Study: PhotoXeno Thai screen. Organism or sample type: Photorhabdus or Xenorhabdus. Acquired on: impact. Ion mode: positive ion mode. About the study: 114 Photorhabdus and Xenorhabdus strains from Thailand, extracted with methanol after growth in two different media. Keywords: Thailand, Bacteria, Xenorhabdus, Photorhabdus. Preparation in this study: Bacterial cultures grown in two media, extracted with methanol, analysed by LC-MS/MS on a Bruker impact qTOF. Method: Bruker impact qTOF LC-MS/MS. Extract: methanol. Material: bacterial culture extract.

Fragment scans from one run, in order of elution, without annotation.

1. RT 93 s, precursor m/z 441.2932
Mass: 441.2978,315.1563,252.1824,246.1295,245.1259,236.0331,230.1963,226.9506,215.1150,213.1610,193.1341,158.9634,142.0858,114.0908
I(rel): 100,18,64,22,82,85,15,24,26,15,20,15,32,66

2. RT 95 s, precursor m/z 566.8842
Mass: 430.9146,362.9270,294.9403,291.9755,227.9562,226.9514,224.0652,223.9913,207.0600,181.0237,177.9847,175.0325,158.9639,156.0021
I(rel): 3,12,5,3,6,100,13,3,4,3,6,3,47,7

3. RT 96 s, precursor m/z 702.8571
Mass: 565.1627,430.9202,362.9281,311.0077,294.9441,291.9777,249.0589,245.1263,236.0340,226.9513,224.0656,207.0605,175.0337,158.9640
I(rel): 8,8,15,6,7,15,7,6,6,100,12,6,16,38

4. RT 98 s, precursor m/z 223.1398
Mass: 205.1336,176.0964,162.0914,148.0752,147.0803,135.0673,121.0835,121.0640,120.0798,119.0722,118.0644,108.0517,107.0481,105.0561
I(rel): 4,2,3,25,3,4,4,3,46,6,2,8,100,2

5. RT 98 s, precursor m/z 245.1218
Mass: 212.1281,201.0987,175.0345,154.0727,142.0860,130.0620,125.0702,120.0809,109.0750,107.0484,105.0324,100.1114,97.9670,96.0798
I(rel): 17,17,27,40,35,19,18,75,42,33,58,53,97,100

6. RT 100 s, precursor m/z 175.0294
Mass: 153.0639,148.1148,134.0957,128.0772,119.0716,119.0487,118.0636,117.0690,116.0613,115.0531,111.0539,107.0478,105.0704,101.0023
I(rel): 4,6,100,4,12,5,8,89,8,89,5,18,8,37

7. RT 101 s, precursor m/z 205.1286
Mass: 170.0614,163.1213,148.0743,146.0597,144.0803,135.0638,133.0732,132.0800,130.0627,120.0801,119.0653,118.0632,115.0541,107.0484
I(rel): 35,21,21,39,26,24,33,28,22,76,25,76,29,100

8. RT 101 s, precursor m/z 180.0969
Mass: 135.0998,134.0958,123.0984,122.0955,120.0795,119.0714,118.0692,117.0686,116.0586,115.0533,107.0469,105.0683,101.0017,97.9679
I(rel): 8,87,5,32,20,12,5,100,7,92,6,5,22,5

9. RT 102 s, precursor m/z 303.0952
Mass: 232.1185,183.1513,176.0701,164.9954,148.0748,137.0651,136.0613,134.0966,130.0632,122.0589,120.0810,120.0370,108.0535,107.0482
I(rel): 4,4,4,4,21,27,100,6,6,4,4,5,5,23

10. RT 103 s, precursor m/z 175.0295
Mass: 154.0633,144.0774,134.0955,132.0791,130.0647,128.0616,119.0734,118.0624,117.0694,116.0644,115.0544,110.0822,107.0482,101.0012
I(rel): 10,9,78,9,13,15,15,14,100,9,97,8,24,52

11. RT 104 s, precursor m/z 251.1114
Mass: 194.1346,193.1333,177.1014,175.0336,164.0945,163.0866,149.0699,139.0955,136.0632,135.0905,121.0756,120.0795,112.0864,97.0742
I(rel): 12,100,8,10,21,17,7,11,12,7,8,10,9,10

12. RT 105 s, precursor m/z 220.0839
Mass: 192.0909,191.0851,176.1052,148.0753,147.0805,135.0672,121.0820,120.0800,119.0727,108.0529,107.0482,106.0356,105.0561,105.0323
I(rel): 5,11,4,24,3,3,4,48,6,4,100,3,3,35

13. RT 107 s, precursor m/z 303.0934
Mass: 238.1652,227.1020,226.1029,223.1425,156.0753,148.0761,137.0647,136.0618,134.9527,134.0950,120.0804,116.0704,107.0479,105.0683
I(rel): 14,22,14,23,14,53,22,91,14,27,19,48,100,17

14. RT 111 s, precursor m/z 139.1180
Mass: 136.9546,122.0954,122.0564,121.0736,121.0252,120.0427,111.0544,108.0748,107.0721,105.0680,105.0431,97.9668,96.0446,95.0477
I(rel): 14,100,14,23,45,19,29,16,25,14,23,19,22,25

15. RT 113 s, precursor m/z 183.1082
Mass: 148.0753,147.0911,124.0388,123.0983,122.0956,121.0828,120.0802,119.0732,118.0648,115.0534,107.0705,105.0687,105.0434,103.0533
I(rel): 5,6,13,13,100,6,80,3,4,3,4,8,3,5

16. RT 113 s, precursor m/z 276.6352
Mass: 235.1123,231.0815,220.0880,219.0804,205.1010,204.0933,203.0856,202.0771,192.0931,191.0851,190.0773,160.0797,120.0801,105.0322
I(rel): 8,5,96,8,19,14,24,20,100,57,9,9,5,7

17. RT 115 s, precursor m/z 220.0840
Mass: 192.0913,191.0849,182.1527,176.1055,148.0751,135.0663,121.0639,120.0801,114.0921,108.0513,107.0483,106.0361,105.0324,98.0596
I(rel): 11,28,5,5,27,9,6,63,5,10,100,6,50,8

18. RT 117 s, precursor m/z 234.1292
Mass: 204.0881,202.0764,198.1127,179.1162,138.0901,135.0916,120.0794,114.0896,110.0936,109.0640,99.0791,99.0007,98.0224,95.0584
I(rel): 24,23,21,34,64,21,32,23,25,52,29,24,100,24

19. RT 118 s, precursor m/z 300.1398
Mass: 300.1440,247.0973,223.0971,220.0874,211.0965,205.1021,195.1020,192.0932,181.0860,169.0867,148.0755,127.0753,120.0804,107.0483
I(rel): 27,36,90,100,75,25,39,34,79,38,36,56,28,35

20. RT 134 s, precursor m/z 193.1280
Mass: 191.0866,162.0550,154.0723,151.0863,150.0784,145.0462,144.0437,134.0962,124.1104,122.0823,121.0751,117.0522,116.0482,98.0590
I(rel): 11,34,9,15,9,10,100,10,9,12,16,8,62,8

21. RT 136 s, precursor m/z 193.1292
Mass: 164.1067,162.0555,154.0735,151.0859,150.0783,149.0708,145.0454,144.0437,123.0902,122.0821,121.0750,117.0523,116.0482,95.0598
I(rel): 9,35,10,44,28,18,9,100,19,20,32,9,57,7

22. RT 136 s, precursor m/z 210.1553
Mass: 194.1363,193.1336,191.1172,177.1021,152.0895,151.0862,150.0782,149.1073,149.0707,123.0902,123.0548,122.0826,121.0755,95.0594
I(rel): 10,100,4,18,6,72,45,7,21,13,14,35,49,10

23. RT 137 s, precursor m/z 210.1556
Mass: 194.1363,193.1333,177.1021,152.0891,151.0859,150.0783,149.1070,149.0704,133.0751,123.0904,123.0546,122.0827,121.0750,95.0593
I(rel): 14,100,13,6,55,34,6,17,4,13,13,29,44,10

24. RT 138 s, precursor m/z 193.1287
Mass: 191.0855,177.1026,163.0865,162.0550,154.0721,151.0862,150.0779,149.0707,144.0438,123.0913,123.0546,122.0828,121.0752,116.0484
I(rel): 14,14,13,33,14,64,61,27,100,15,16,45,70,72

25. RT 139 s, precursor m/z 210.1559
Mass: 194.1363,193.1333,191.1176,177.1022,152.0883,151.0861,150.0782,149.1064,149.0699,123.0908,123.0545,122.0826,121.0752,95.0591
I(rel): 11,100,3,10,5,53,33,4,16,13,11,26,38,11

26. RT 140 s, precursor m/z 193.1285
Mass: 191.0851,177.1017,163.0875,162.0549,151.0854,150.0786,149.0711,144.0438,123.0906,123.0544,122.0826,121.0755,116.0489,95.0590
I(rel): 15,21,16,29,100,62,23,64,29,15,66,85,48,24

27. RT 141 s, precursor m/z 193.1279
Mass: 191.1174,191.0846,177.1024,162.0555,154.0733,151.0860,150.0772,149.1070,149.0708,144.0440,124.1116,122.0833,121.0749,116.0487
I(rel): 12,16,19,18,16,100,49,13,32,45,13,42,73,37

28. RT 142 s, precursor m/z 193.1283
Mass: 191.0851,177.1029,163.0859,162.0544,151.0854,150.0778,149.0697,144.0452,123.0552,122.0828,121.0750,116.0490,98.0587,95.0584
I(rel): 18,16,18,15,87,59,38,37,25,58,100,30,18,19

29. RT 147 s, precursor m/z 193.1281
Mass: 191.0844,177.1018,164.1071,151.0863,150.0781,149.0704,144.0436,124.1114,123.0888,123.0542,122.0825,121.0758,116.0476,95.0599
I(rel): 14,19,15,100,57,25,15,16,18,17,48,96,18,25

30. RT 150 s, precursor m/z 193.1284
Mass: 191.1160,177.1016,164.1081,154.0744,151.0861,150.0782,149.1063,149.0698,123.0908,123.0542,122.0831,121.0753,106.0640,95.0599
I(rel): 11,17,11,9,95,76,15,32,25,18,49,100,8,19

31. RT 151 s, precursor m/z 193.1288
Mass: 191.1172,177.1026,163.0866,152.0887,151.0855,150.0779,149.1066,149.0706,123.0909,123.0540,122.0828,121.0754,98.0581,95.0590
I(rel): 11,24,8,9,96,60,13,25,23,30,55,100,8,22

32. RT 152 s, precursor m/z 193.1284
Mass: 191.0849,177.1020,164.1072,154.0744,152.0892,151.0858,150.0783,149.1076,149.0705,123.0900,123.0539,122.0832,121.0752,95.0592
I(rel): 11,19,8,8,8,100,65,9,35,29,22,59,90,15

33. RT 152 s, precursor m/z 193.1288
Mass: 191.1179,191.0860,177.1016,152.0890,151.0860,150.0781,149.0710,123.0905,123.0540,122.0830,121.0751,106.0643,98.0583,95.0593
I(rel): 10,10,25,10,85,62,33,19,22,53,100,9,9,14

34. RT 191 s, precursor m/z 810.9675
Mass: 608.2290,421.1451,405.1504,218.0660,204.0866,200.0557,189.0950,188.0918,170.0814,168.0656,146.0807,138.0545,128.0701,126.0542
I(rel): 15,14,8,24,14,6,11,100,76,20,7,42,27,19

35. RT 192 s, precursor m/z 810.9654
Mass: 609.2331,608.2293,423.1598,421.1451,405.1507,218.0658,204.0865,189.0953,188.0918,170.0814,168.0654,138.0543,128.0700,126.0542
I(rel): 9,33,8,22,9,12,12,9,100,44,17,25,8,6

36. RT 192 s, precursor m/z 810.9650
Mass: 609.2325,608.2290,423.1591,421.1452,405.1505,218.0657,204.0867,189.0955,188.0917,170.0813,168.0655,138.0544,128.0700,126.0541
I(rel): 9,34,8,20,11,14,11,8,100,43,18,24,8,6

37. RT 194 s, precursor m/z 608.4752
Mass: 608.4812,423.1590,421.1451,405.1502,218.0656,204.0870,189.0956,188.0914,186.0765,170.0815,168.0657,138.0541,128.0699,126.0544
I(rel): 16,7,20,9,19,12,9,100,8,50,25,61,15,13

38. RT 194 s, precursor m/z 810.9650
Mass: 609.2335,608.2297,423.1603,421.1452,405.1503,218.0660,204.0870,189.0951,188.0918,170.0813,168.0656,138.0546,128.0699,126.0545
I(rel): 10,37,8,20,11,13,12,8,100,43,16,25,7,5

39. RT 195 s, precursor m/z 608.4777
Mass: 608.4827,423.1597,421.1446,405.1498,218.0658,204.0864,189.0948,188.0918,170.0814,168.0658,146.0817,138.0547,128.0697,126.0543
I(rel): 16,7,21,11,17,11,10,100,39,26,7,53,15,11

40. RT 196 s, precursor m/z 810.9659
Mass: 609.2326,608.2292,423.1599,421.1455,405.1507,218.0659,204.0869,189.0953,188.0918,170.0814,168.0656,138.0544,128.0701,126.0544
I(rel): 10,36,10,19,11,13,12,9,100,41,16,24,7,7

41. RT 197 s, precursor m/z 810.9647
Mass: 608.2294,421.1462,405.1498,218.0663,204.0867,200.0554,189.0950,188.0917,170.0813,168.0654,146.0810,138.0546,128.0699,126.0542
I(rel): 17,15,9,22,13,7,10,100,72,18,7,45,24,16

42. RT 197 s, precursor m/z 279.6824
Mass: 235.1116,221.0921,220.0883,219.0802,206.1519,205.1000,204.0920,203.0854,202.0778,193.0969,192.0932,191.0855,190.0780,147.0914
I(rel): 9,17,100,8,9,14,15,22,18,11,83,52,7,12

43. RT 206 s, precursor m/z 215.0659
Mass: 192.0927,191.0851,189.0703,169.0803,168.0788,166.1221,165.0702,154.0721,134.9535,124.0732,110.0574,108.0793,108.0416,98.0587
I(rel): 27,100,32,14,11,12,11,12,15,11,11,11,10,23

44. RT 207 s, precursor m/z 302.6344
Mass: 301.1233,300.1690,257.1331,250.1537,237.1199,235.1081,229.0640,223.9438,213.1403,191.1185,134.0261,120.0793,108.0778,96.0788
I(rel): 100,21,28,45,19,36,39,24,30,23,24,32,19,20

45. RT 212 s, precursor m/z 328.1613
Mass: 328.1656,194.1003,193.0970,165.1023,148.0980,148.0753,147.0911,134.9784,129.1025,122.0597,121.0757,120.0800,107.0479,98.0583
I(rel): 81,11,100,15,4,3,14,2,2,8,2,3,9,7

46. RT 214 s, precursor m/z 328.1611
Mass: 328.1654,282.1594,194.1006,193.0970,166.1046,165.1022,148.0980,148.0756,147.0909,122.0593,121.0752,120.0797,107.0481,98.0593
I(rel): 81,2,12,100,2,15,5,3,12,8,2,3,10,4

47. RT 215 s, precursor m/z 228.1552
Mass: 207.1483,165.1014,131.0486,128.0698,123.0531,122.0947,108.0517,107.0481,105.0687,103.0539,100.1103,100.0752,96.0640,95.0589
I(rel): 4,5,5,85,5,3,12,100,5,4,6,4,3,55

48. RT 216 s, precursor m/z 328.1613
Mass: 328.1656,282.1602,194.1003,193.0970,165.1023,149.1067,148.0985,148.0754,147.0913,122.0593,121.0756,120.0799,107.0484,98.0586
I(rel): 91,3,11,100,14,2,4,3,13,8,2,3,6,4

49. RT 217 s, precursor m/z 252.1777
Mass: 252.1813,194.1366,193.1334,177.1025,165.1387,151.0858,150.0781,149.1062,149.0705,123.0905,123.0547,122.0827,121.0753,107.0483
I(rel): 4,12,100,8,4,36,16,4,11,5,7,11,12,7

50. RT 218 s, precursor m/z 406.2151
Mass: 324.1983,323.1950,230.1377,227.1034,221.1173,220.0882,199.1067,194.1190,178.1172,127.0847,125.0709,120.0804,112.0867,104.0505
I(rel): 36,69,100,91,36,33,68,32,31,34,32,87,46,37

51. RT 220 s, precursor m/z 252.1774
Mass: 194.1365,193.1334,177.1020,165.1386,151.0860,150.0782,149.1065,149.0705,123.0907,123.0544,122.0829,121.0752,107.0480,95.0594
I(rel): 10,100,7,2,29,13,3,8,5,5,8,9,4,3

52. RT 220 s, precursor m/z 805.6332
Mass: 608.2297,592.2346,421.1460,405.1498,387.1407,218.0656,204.0871,188.0916,170.0815,168.0661,152.0703,138.0540,126.0539,110.0586
I(rel): 24,9,19,12,8,12,9,100,46,14,21,11,8,10

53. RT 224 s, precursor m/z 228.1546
Mass: 202.0762,158.0966,143.0724,130.0645,129.0729,128.0699,125.0711,122.0953,120.0793,114.0902,108.0517,107.0483,103.0534,100.0752
I(rel): 3,13,5,4,7,100,3,5,5,11,8,82,4,5

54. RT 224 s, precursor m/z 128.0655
Mass: 123.0931,123.0540,121.0895,111.0558,109.0780,108.0687,106.0631,106.0261,105.0630,104.0476,97.0754,97.0580,96.0616,95.0597
I(rel): 14,54,4,10,11,4,59,5,10,7,5,10,18,100

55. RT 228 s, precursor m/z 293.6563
Mass: 257.2089,229.0993,220.0891,193.1345,163.0961,162.0948,160.0795,136.0754,135.0294,134.0263,131.0492,128.0692,120.0801,104.0513
I(rel): 9,9,9,12,8,77,15,13,10,100,16,42,40,8

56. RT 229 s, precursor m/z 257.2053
Mass: 195.1402,194.1369,193.1333,188.1505,175.0853,165.0985,164.0910,158.0598,142.0852,132.0434,130.0647,126.1017,114.0903,112.0852
I(rel): 12,72,14,10,12,14,15,22,20,32,59,19,100,12

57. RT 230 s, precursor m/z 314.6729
Mass: 296.1752,286.1103,256.1447,161.1061,159.0923,134.0798,132.0830,130.0651,129.1023,128.0696,120.0795,114.0904,98.0589,95.0473
I(rel): 30,38,22,27,62,100,29,30,46,24,26,44,28,20

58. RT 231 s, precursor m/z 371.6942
Mass: 333.1940,284.1403,256.1456,196.0944,188.1038,171.0755,159.0918,147.1131,143.0810,129.1009,129.0650,126.0539,125.0705,98.0590
I(rel): 41,30,39,80,46,25,100,33,65,38,78,62,45,37

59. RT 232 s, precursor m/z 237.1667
Mass: 221.1274,194.1365,193.1339,175.1228,151.0850,150.0787,149.0706,147.0908,134.0964,133.0758,120.0804,106.0636,106.0345,105.0324
I(rel): 12,10,59,17,22,15,13,19,26,12,11,11,11,100

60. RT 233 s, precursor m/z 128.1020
Mass: 124.0727,123.0904,123.0532,121.0756,111.0632,110.0449,109.0909,109.0743,109.0379,107.0593,106.0632,103.0557,97.0635,95.0613
I(rel): 16,12,36,37,10,35,12,66,34,100,8,16,11,45

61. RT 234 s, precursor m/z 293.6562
Mass: 257.2091,229.0973,220.0879,193.1335,163.0977,162.0948,160.0797,145.0666,142.0853,134.0264,131.0486,128.0690,120.0804,114.0914
I(rel): 6,17,6,10,9,94,11,9,7,100,19,13,11,10

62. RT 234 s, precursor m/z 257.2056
Mass: 253.1836,213.1600,195.1395,194.1364,193.1324,188.1750,185.1642,158.0594,142.0858,132.0437,130.0652,115.0928,114.0906,112.0858
I(rel): 8,23,5,31,5,16,7,5,52,5,4,9,100,4

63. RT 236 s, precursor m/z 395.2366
Mass: 395.2409,392.2387,391.2329,348.2465,347.2450,286.2083,225.1499,224.1473,223.1445,180.1573,179.1545,136.0758,128.1065,110.0957
I(rel): 30,11,26,7,11,13,6,34,100,15,64,7,6,17

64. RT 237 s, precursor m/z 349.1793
Mass: 349.1836,175.1150,174.1125,160.0291,156.1008,148.0743,133.1043,132.1017,129.1081,128.1062,120.0797,114.0899,110.0684,107.0478
I(rel): 10,4,16,3,11,5,5,31,8,100,9,4,3,5

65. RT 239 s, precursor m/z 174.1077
Mass: 133.0658,132.1013,132.0817,130.0744,129.0692,128.1065,128.0616,127.0542,120.0799,118.0656,116.0059,115.0524,101.0021,98.0960
I(rel): 21,46,16,17,100,72,71,22,18,17,19,63,43,50

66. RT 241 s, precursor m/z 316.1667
Mass: 286.1632,264.1594,256.2125,243.1491,239.0580,224.0296,222.0314,220.1445,219.1466,198.1467,180.0213,126.1017,104.0518,95.0595
I(rel): 23,43,29,100,24,17,51,15,13,14,35,27,42,13

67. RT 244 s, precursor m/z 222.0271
Mass: 182.0177,180.0212,177.0334,154.0230,152.0256,143.0724,142.0642,141.0561,120.0798,118.0599,117.0567,116.0491,115.0536,107.0480
I(rel): 16,54,6,8,27,25,9,10,9,10,100,11,14,15

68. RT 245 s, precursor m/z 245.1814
Mass: 183.0215,182.0186,163.1230,159.0880,155.0252,154.0226,148.0753,143.0713,131.0695,130.0649,120.0798,118.0598,117.0567,107.0481
I(rel): 42,100,37,19,15,29,20,16,15,18,32,42,64,54

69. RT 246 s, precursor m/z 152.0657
Mass: 152.0696,138.0495,137.0465,121.0470,120.0795,120.0436,117.0563,106.0645
I(rel): 1,5,57,10,1,100,1,2

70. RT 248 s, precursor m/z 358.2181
Mass: 354.1531,343.2818,329.2654,326.2412,271.2118,265.1827,220.0881,213.1590,194.0811,185.1634,142.0867,132.1014,120.0798,114.0910
I(rel): 25,44,69,20,20,27,24,44,20,21,70,21,25,100

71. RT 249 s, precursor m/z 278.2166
Mass: 231.2002,230.1974,220.0882,213.1624,192.0935,188.1757,185.1647,143.0893,142.0861,131.1285,120.0800,115.0938,114.0907,100.0746
I(rel): 6,62,16,30,6,6,29,5,49,8,5,7,100,7

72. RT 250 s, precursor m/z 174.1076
Mass: 143.0720,141.0549,133.1039,132.1013,129.1100,129.0685,128.1060,128.0611,127.0542,117.0570,116.0565,115.0537,112.0841,107.0479
I(rel): 13,3,6,100,5,14,15,19,3,4,4,11,4,5

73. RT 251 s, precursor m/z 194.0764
Mass: 149.0795,148.0753,134.0593,121.0837,120.0800,119.0721,118.0645,108.0515,107.0695,107.0482,106.0641,105.0556,105.0442,104.0485
I(rel): 2,16,3,6,66,5,2,7,3,100,22,2,2,1

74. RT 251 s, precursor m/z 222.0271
Mass: 207.1491,191.0851,182.0189,180.0206,152.0255,151.0857,148.0754,143.0727,121.0746,120.0794,117.0564,115.0535,107.0479,105.0316
I(rel): 20,12,17,46,24,31,17,24,13,39,100,15,89,12

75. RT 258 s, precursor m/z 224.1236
Mass: 192.0901,191.0862,162.0922,149.0820,148.0750,134.0597,121.0827,121.0630,120.0799,119.0718,114.0902,108.0524,107.0481,106.0639
I(rel): 3,5,4,4,21,4,4,7,46,9,3,6,100,9

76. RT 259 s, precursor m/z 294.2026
Mass: 282.1603,262.1694,245.1419,230.1975,217.1366,213.1617,185.1642,142.0858,131.1284,119.0710,118.0677,115.0937,114.0905,104.0518
I(rel): 7,8,8,13,10,10,5,38,3,3,50,6,100,5

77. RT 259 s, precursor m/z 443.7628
Mass: 443.7656,435.7555,435.2563,405.1981,379.7476,379.2464,378.2369,372.7382,372.2384,357.1819,326.2427,213.1590,142.0862,129.1022
I(rel): 61,24,25,30,33,100,27,25,66,32,40,25,25,22

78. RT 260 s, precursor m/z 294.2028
Mass: 282.1600,245.1347,231.2005,230.1975,217.1370,213.1625,185.1647,142.0859,131.1288,120.0633,119.0705,118.0675,115.0936,114.0905
I(rel): 18,3,4,29,18,10,5,26,3,5,5,100,4,59

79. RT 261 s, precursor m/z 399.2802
Mass: 399.2838,395.7422,395.2404,372.2372,344.2852,343.2815,327.2472,326.2451,293.2077,230.1975,213.1604,185.1646,142.0857,114.0905
I(rel): 24,26,22,9,17,100,10,46,7,12,27,25,21,14

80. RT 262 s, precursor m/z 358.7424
Mass: 358.7460,343.2818,328.2524,327.2503,326.7455,326.2439,284.1389,270.1920,220.0883,214.1645,213.1599,185.1647,142.0859,114.0903
I(rel): 33,17,17,100,12,59,24,19,14,20,46,43,68,58

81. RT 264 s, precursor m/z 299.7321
Mass: 285.1796,283.1632,282.1601,237.8308,213.1602,188.0706,159.0922,147.0912,146.0594,142.0860,132.0824,130.0645,126.1023,114.0906
I(rel): 2,18,100,2,3,6,4,7,3,7,5,4,2,11

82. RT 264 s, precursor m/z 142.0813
Mass: 139.0545,138.0361,134.9190,134.0825,133.0746,131.0592,120.0960,120.0687,118.0649,117.0551,115.0536,107.0714,107.0481,106.0642
I(rel): 5,6,10,6,12,5,5,5,9,11,6,21,11,100

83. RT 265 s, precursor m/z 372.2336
Mass: 372.2377,342.7136,279.6992,279.1978,270.1924,256.1946,242.1973,225.1709,223.1568,205.0971,188.0704,159.0917,126.1020,112.0859
I(rel): 100,2,8,31,2,1,2,2,3,3,6,5,3,2

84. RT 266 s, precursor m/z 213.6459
Mass: 211.1440,195.0891,184.1513,183.1479,173.0395,165.1371,155.1543,154.0730,138.1273,127.0851,126.1030,115.0921,114.0904,98.0590
I(rel): 100,12,7,21,6,5,9,10,18,5,5,8,55,32

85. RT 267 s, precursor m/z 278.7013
Mass: 254.1614,235.1119,221.0919,220.0883,205.1006,203.0853,193.1064,192.0935,188.0703,179.0932,159.0917,146.0590,130.0643,114.0908
I(rel): 9,11,15,100,17,13,11,34,20,9,15,11,18,26

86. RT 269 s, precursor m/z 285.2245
Mass: 244.2130,230.1976,227.1771,213.1646,199.1808,188.0703,185.1649,156.1030,142.0858,131.1286,128.1066,115.0933,114.0906,100.1109
I(rel): 9,17,8,6,6,3,6,4,34,5,12,6,100,22

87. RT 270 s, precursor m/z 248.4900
Mass: 237.8308,233.1589,225.1706,188.1507,188.0705,170.0601,159.0917,146.0596,132.0801,130.0644,126.1019,118.0643,115.0857,112.0860
I(rel): 40,25,14,26,98,40,68,35,23,100,30,13,29,38

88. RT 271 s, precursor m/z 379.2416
Mass: 379.2455,349.7214,286.7071,286.2056,284.2082,256.2130,253.1656,239.1865,230.1648,205.0971,188.0704,159.0916,126.1018,112.0860
I(rel): 100,2,9,33,2,2,2,2,4,3,8,6,4,2

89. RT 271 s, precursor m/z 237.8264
Mass: 225.1701,218.1489,188.1498,188.0705,160.0951,159.0919,158.0830,142.0646,132.0800,130.0645,126.1017,120.0799,115.0852,112.0861
I(rel): 12,13,22,10,14,100,22,10,44,26,25,15,21,23

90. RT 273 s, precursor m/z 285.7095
Mass: 285.7133,230.1978,227.1762,221.0915,213.1689,199.1808,188.0703,185.1643,142.0857,131.1279,128.1064,115.0928,114.0905,100.1110
I(rel): 6,10,6,3,8,3,3,5,34,3,5,7,100,10

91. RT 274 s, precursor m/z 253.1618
Mass: 239.1866,238.1652,237.8309,221.1597,188.1506,188.0705,170.0601,159.0917,146.0596,132.0801,130.0645,126.1019,115.0857,112.0860
I(rel): 14,22,54,27,41,100,37,67,35,22,90,45,30,36
